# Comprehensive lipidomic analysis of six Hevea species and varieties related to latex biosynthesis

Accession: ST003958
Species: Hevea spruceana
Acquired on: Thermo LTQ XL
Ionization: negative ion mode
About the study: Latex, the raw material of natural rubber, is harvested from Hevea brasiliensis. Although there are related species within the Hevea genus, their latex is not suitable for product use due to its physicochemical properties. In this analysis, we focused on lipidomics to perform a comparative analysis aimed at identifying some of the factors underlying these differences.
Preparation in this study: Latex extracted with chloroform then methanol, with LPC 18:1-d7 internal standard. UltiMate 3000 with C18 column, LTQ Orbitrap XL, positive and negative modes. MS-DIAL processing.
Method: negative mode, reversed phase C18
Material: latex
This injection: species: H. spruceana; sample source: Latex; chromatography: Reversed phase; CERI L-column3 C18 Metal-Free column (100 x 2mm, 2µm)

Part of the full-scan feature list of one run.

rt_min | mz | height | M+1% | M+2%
18.72 | 1238.8 | 3.9e4 | 78 | -
18.72 | 1211.8 | 3.0e4 | 71 | -
18.72 | 830.6 | 2.0e4 | 63 | -
18.72 | 979.6 | 1.5e4 | - | -
18.72 | 1006.6 | 1.3e4 | 51 | -
18.72 | 1057.6 | 9.6e3 | - | -
18.92 | 699.5 | 4.0e4 | 34 | -
18.92 | 250.2 | 3.0e3 | - | -
18.99 | 797.5 | 2.7e3 | - | -
19.06 | 767.5 | 7.3e3 | - | -
19.06 | 882.2 | 3.7e3 | - | -
19.09 | 485.3 | 3.7e3 | - | -
19.12 | 501.1 | 1.1e4 | - | -
19.12 | 814.6 | 5.4e3 | - | -
19.15 | 804.6 | 2.2e3 | - | -
19.17 | 486.3 | 1.9e3 | - | -
19.21 | 727.5 | 4.4e3 | 69 | -
19.28 | 715.2 | 3.5e3 | - | -
19.33 | 789.2 | 1.9e4 | - | -
19.33 | 543.1 | 6.4e3 | - | -
19.33 | 791.2 | 3.1e3 | - | -
19.43 | 1146.0 | 2.5e3 | - | -
19.50 | 517.1 | 3.2e3 | - | -
19.50 | 667.5 | 2.7e3 | - | -
19.55 | 697.5 | 4.8e3 | - | -
19.62 | 991.7 | 4.4e4 | 57 | 17
19.62 | 832.6 | 2.0e4 | 44 | -
19.62 | 1008.6 | 1.0e4 | - | -
19.62 | 1059.6 | 5.8e3 | - | -
19.62 | 638.2 | 2.1e3 | - | -
19.76 | 485.3 | 5.4e3 | - | -
19.79 | 642.1 | 3.1e3 | - | -
19.87 | 827.6 | 3.5e3 | - | -
19.90 | 701.5 | 1.3e4 | 39 | -
19.90 | 860.6 | 6.6e3 | 79 | -
19.90 | 850.6 | 6.2e3 | - | -
19.90 | 814.6 | 3.8e3 | - | -
20.02 | 1017.7 | 4.5e3 | - | -
20.06 | 695.5 | 2.2e3 | - | -
20.09 | 233.2 | 6.8e3 | - | -
